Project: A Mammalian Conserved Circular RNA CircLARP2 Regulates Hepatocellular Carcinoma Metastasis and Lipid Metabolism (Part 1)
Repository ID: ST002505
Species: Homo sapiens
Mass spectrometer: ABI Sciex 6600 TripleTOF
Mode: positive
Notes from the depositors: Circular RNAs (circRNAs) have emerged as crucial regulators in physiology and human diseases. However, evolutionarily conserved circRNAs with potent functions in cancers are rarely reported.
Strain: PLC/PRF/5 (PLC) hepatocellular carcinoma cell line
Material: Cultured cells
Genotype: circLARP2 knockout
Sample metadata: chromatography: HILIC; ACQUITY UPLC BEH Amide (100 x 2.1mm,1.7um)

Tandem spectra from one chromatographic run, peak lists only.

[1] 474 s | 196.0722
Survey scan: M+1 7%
Strong [>25%] | 98.098
Weak [<25%] | 42.038 44.053 56.048 70.066 96.087 98.984

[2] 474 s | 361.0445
Strong [>25%] | 100.020 126.033 126.042 142.034 160.042 181.068 203.042 245.083
Weak [<25%] | 70.061 84.043 96.044 98.986 100.024 115.088 116.066 126.058 130.092 152.012 157.059 181.044 187.106 209.134 227.052 241.089 245.061 254.121 283.097 315.141

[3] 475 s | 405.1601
Strong [>25%] | 97.028
Weak [<25%] | 69.034 84.040 101.070 113.032 130.051 147.079 176.994 178.947 241.085 258.110 259.100

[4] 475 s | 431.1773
Strong [>25%] | 70.062 97.028 98.983 136.064 169.096 199.107 227.101 284.126 368.088 431.180

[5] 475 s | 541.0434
Strong [>25%] | 249.070 381.071 381.093
Weak [<25%] | 70.063 88.039 134.041 134.049 155.084 161.057 168.023 171.071 185.061 189.049 203.044 211.018 213.038 214.025 214.033 216.890 231.059 231.071 237.044 360.122 381.112 391.072 466.072 484.105

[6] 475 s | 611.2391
Strong [>25%] | 160.047 262.083 262.099 372.135 465.159 465.177 508.012 555.190 555.206 611.243
Weak [<25%] | 70.062 86.091 126.052 184.065 184.074 204.082 272.112 284.057 286.122 319.163 356.053 385.164 460.084 465.226 507.176

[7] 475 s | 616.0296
Strong [>25%] | 70.064 112.049 212.040 314.957 314.979 324.044 324.062 324.090 355.070
Weak [<25%] | 86.092 98.059 104.048 212.019 226.051 226.106 261.149 390.155 544.684 544.871 595.044

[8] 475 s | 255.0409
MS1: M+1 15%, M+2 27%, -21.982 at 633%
Strong [>25%] | 123.053 152.002 209.037

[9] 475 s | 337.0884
Strong [>25%] | 70.066 97.023 108.054 125.077 142.945 154.095 204.906
Weak [<25%] | 116.066 124.929 175.089 204.052 238.956 257.163

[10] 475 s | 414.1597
Strong [>25%] | 84.075 97.027 110.075 156.069 156.079 216.090 241.089 246.096 264.112
Weak [<25%] | 70.057 73.028 84.043 144.061 170.059 176.962 183.136 183.147 195.067 236.063 285.089 313.186 340.153 396.171

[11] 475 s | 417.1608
Strong [>25%] | 70.062 70.076 134.049 199.099 227.103 302.108
Weak [<25%] | 129.099 156.071 169.052 204.091 213.081 213.091 284.119 284.143 320.103 337.058

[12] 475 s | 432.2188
Strong [>25%] | 133.088 136.059 432.223
Weak [<25%] | 70.062 89.057 119.086 137.059 177.114 184.061 184.078 199.099 272.068 326.142 372.187

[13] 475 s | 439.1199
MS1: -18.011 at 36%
Strong [>25%] | 84.059 126.066 128.075 147.106 150.069 211.116 239.101 239.110 284.072 421.100
Weak [<25%] | 97.023 99.057 124.050 138.065 147.123 168.072 177.033 211.102 227.105 239.138 267.041 277.140 281.128 284.043 305.119 312.043 338.052 341.134

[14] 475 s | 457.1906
Strong [>25%] | 70.067 110.069 156.071 179.047 231.099 342.118 342.147 351.139 360.170 440.241 457.190

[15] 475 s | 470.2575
Strong [>25%] | 70.063 84.083 177.030 378.044 470.259
Weak [<25%] | 112.053 120.072 163.017 205.017 221.014 231.037 258.104 298.047 298.062 314.949 314.977 324.037 330.926 428.893

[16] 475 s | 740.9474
Strong [>25%] | 448.985
Weak [<25%] | 314.967 416.906

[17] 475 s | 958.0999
Strong [>25%] | 152.056 613.055 693.013 789.034 789.058 789.074
Weak [<25%] | 152.064 346.041 595.017 666.109 693.036 807.009 807.073 940.116

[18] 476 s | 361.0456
Strong [>25%] | 70.063 84.044 96.041 124.014 124.020 126.038 129.109 134.064 142.021 142.036 152.009 160.035 160.046 181.055 196.073 199.109 203.054 227.048 245.057 245.072 254.121 263.062 269.125 315.119 344.187

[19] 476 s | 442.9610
Strong [>25%] | 70.065 84.040 136.059 170.049 185.086 196.061 201.088 204.042 216.878 216.892 216.907 226.113 229.085 231.033 231.061 231.099 233.067 247.085 296.088 328.104 328.122 328.132 344.975 346.046 346.117 363.000

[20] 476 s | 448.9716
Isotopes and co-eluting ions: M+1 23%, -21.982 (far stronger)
Strong [>25%] | 196.953 222.915 307.998 320.017 350.994 405.978 448.967
Weak [<25%] | 110.069 126.047 142.945 196.959 204.902 307.971 318.937 336.937 347.017 369.011

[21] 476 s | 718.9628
Strong [>25%] | 314.959 426.995
Weak [<25%] | 85.039 329.014 426.954 590.152 610.823

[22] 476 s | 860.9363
Strong [>25%] | 860.925
Weak [<25%] | 318.127 357.197 426.977 427.009 428.052 513.239 641.394 653.350 798.409 850.521 850.972 851.013 855.146

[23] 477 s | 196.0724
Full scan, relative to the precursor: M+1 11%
Strong [>25%] | 98.094
Weak [<25%] | 44.051 56.052 70.066 80.975 98.981

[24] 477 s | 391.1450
Strong [>25%] | 84.043 101.068 102.057 133.057 142.037 149.023 176.996 195.080 209.055 227.071 228.038 241.078 244.097 245.055 245.079
Weak [<25%] | 76.041 87.053 98.988 112.035 128.019 130.048 133.068 134.042 172.043 185.057 195.066 199.071 259.080

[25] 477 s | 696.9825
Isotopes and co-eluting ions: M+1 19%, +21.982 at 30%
Strong [>25%] | 97.028 176.996 405.010
Weak [<25%] | 70.063 86.095 141.098 169.107 195.104 227.063 274.966 274.982 292.970 307.017 325.019 325.057 325.069 372.968 387.988 390.047 568.085 581.002 588.276 632.336 647.679 664.655 679.236 696.984

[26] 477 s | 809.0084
Strong [>25%] | 97.031 292.987 307.030 404.999 405.019 484.965 501.039 808.998
Weak [<25%] | 274.961 292.999 429.230 485.018 696.977 728.340

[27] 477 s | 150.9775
Strong [>25%] | 80.973 107.051

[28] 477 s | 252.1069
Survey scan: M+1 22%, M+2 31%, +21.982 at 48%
Strong [>25%] | 43.017 58.070 70.063 84.042 84.078 86.099 98.054 101.060 117.099 128.067 131.053 152.080 188.092 206.095 216.082

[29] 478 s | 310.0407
Strong [>25%] | 176.994
Weak [<25%] | 97.030 158.986

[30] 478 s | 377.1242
Strong [>25%] | 70.025 87.052 88.043 130.052 148.088 149.069 165.109 168.021 176.996 189.047 190.092 199.075 214.031 216.096 216.111 261.131
Weak [<25%] | 70.059 84.043 97.026 133.055 155.072 157.062 171.035 181.059 190.105 213.050 226.085 227.060

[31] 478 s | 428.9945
Strong [>25%] | 136.059 137.064
Weak [<25%] | 97.028 331.056 349.014 349.082

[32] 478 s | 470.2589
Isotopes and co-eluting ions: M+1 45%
Strong [>25%] | 84.078 470.255
Weak [<25%] | 70.061 209.126 244.154 253.038 314.947 330.933 337.208 337.226 378.041

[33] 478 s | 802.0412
Strong [>25%] | 70.065 152.054 268.158 740.289 802.034 802.050

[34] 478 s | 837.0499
Strong [>25%] | 348.070 837.059

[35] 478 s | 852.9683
Strong [>25%] | 448.964 528.924 852.957
Weak [<25%] | 104.057 464.738

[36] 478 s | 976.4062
Strong [>25%] | 72.081 204.074 413.185 425.277

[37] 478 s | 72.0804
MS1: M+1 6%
Strong [>25%] | 42.036 56.012 56.048 57.059 72.084

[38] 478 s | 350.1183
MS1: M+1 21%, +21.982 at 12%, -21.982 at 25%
Strong [>25%] | 60.047 70.060 84.044 134.046 136.063 137.066 171.088 203.064
Weak [<25%] | 44.054 112.081 114.052 130.043 138.051 138.063 154.050 157.057 189.074 217.089 243.160

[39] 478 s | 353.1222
Strong [>25%] | 184.072
Weak [<25%] | 86.092 124.997 255.031 255.047

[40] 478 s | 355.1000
Strong [>25%] | 58.068 61.010 69.025 69.037 72.074 72.082 84.083 88.073 97.030 113.027 124.936 130.048 131.040 135.110 136.061 170.048 170.060 177.033 179.044 186.057 186.074 193.060 235.017 250.094

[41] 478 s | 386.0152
Strong [>25%] | 112.046 156.076 306.046 328.198
Weak [<25%] | 70.062 86.093 112.083 120.961 138.060 138.075 162.050 175.109 183.141 183.149 190.067 220.095 244.130 292.191 328.695 341.090 367.994

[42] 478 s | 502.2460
Strong [>25%] | 70.062 200.935 244.169 387.186 387.213 397.170 484.229 484.260 502.239

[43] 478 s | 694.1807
Strong [>25%] | 70.061 169.050 211.008 266.144 333.081 370.053 374.157 415.089 436.082 436.102 490.104 490.119 565.051 565.108 565.128 565.165 619.113 619.155 619.186

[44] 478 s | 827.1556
Strong [>25%] | 810.014 810.118 810.150 810.190
Weak [<25%] | 70.068 97.031 406.015 484.984 509.172 809.990 810.046

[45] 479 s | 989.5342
Strong [>25%] | 72.078 962.655 972.691
Weak [<25%] | 189.121 326.208 454.238 473.253 641.344 641.369 642.337 698.005 740.389 827.448 860.435 948.238 948.342 948.515 962.358 962.790 972.538 972.954 973.107 986.409

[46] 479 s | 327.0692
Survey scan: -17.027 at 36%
Strong [>25%] | 70.039 70.066 84.046 88.048 96.037 97.023 97.038 98.030 98.040 98.986 112.049 115.054 115.064 123.044 124.037 136.069 212.054 229.100

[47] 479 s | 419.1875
Strong [>25%] | 175.122 287.140 304.165 419.185
Weak [<25%] | 60.051 70.060 136.061 158.089 175.104 217.087 224.059 226.109 245.086 249.095 290.146

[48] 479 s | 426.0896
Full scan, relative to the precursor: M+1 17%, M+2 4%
Strong [>25%] | 114.054 214.083
Weak [<25%] | 96.040 97.030 169.061 186.089 187.072 196.073 211.069 237.081 239.067 247.074 265.072 363.059 408.073 426.095

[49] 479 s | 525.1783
Strong [>25%] | 70.062 120.045 136.058 388.124 426.969 426.983 427.001 428.044
Weak [<25%] | 86.092 136.069 196.065 199.103 200.925 210.082 214.069 259.078 259.093 277.104 296.952 312.950 329.006 343.106 396.107 410.006 428.023 507.984

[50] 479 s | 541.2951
Strong [>25%] | 297.201 315.211 442.946
Weak [<25%] | 70.061 84.080 227.099 231.108 249.066 312.905 366.072 442.976

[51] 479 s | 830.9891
Strong [>25%] | 427.001 830.984
Weak [<25%] | 227.105 603.282
